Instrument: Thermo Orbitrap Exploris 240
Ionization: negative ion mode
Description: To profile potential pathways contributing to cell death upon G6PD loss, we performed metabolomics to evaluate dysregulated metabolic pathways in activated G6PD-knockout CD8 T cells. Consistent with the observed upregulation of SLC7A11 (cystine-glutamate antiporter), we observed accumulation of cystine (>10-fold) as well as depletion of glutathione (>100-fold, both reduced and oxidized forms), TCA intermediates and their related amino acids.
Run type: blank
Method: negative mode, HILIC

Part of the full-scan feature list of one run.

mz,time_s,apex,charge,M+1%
172.958,1035,3.4e5,-,-
172.958,1040,3.4e5,-,-
141.017,1043,1.3e6,-,-
75.009,1043,1.1e5,-,-
178.973,1045,3.2e5,1,2
260.976,1045,1.1e5,1,3
99.006,1047,2.6e5,-,-
96.970,1050,2.5e6,-,-
99.006,1050,2.6e5,-,-
121.030,1050,1.4e5,-,-
141.017,1052,1.3e6,1,4
94.981,1054,1.1e6,-,-
216.928,1057,1.7e5,-,-
89.024,1062,4.2e5,-,-
121.030,1062,3.3e5,-,-
234.914,1064,2.2e5,-,-
96.970,1069,2.5e6,-,-
94.981,1069,1.2e6,-,-
119.035,1071,4.0e5,-,-
234.914,1076,2.6e5,-,-
191.020,1077,3.9e5,-,-
99.006,1082,2.1e5,-,-
121.030,1084,1.2e5,-,-
89.024,1088,7.0e5,-,-
155.002,1088,5.1e5,-,-
121.031,1088,3.3e5,-,-
216.928,1088,1.7e5,-,-
75.009,1088,1.4e5,-,-
96.970,1091,2.4e6,-,-
172.958,1091,3.3e5,-,-
78.959,1091,2.5e5,-,-
119.017,1091,1.3e5,-,-
119.035,1093,4.1e5,-,-
178.973,1094,2.7e5,-,-
96.970,1103,2.3e6,-,-
172.958,1103,3.5e5,-,-
234.914,1103,2.9e5,-,-
119.017,1103,1.4e5,-,-
94.981,1105,1.4e6,-,-
141.017,1110,9.3e5,-,-
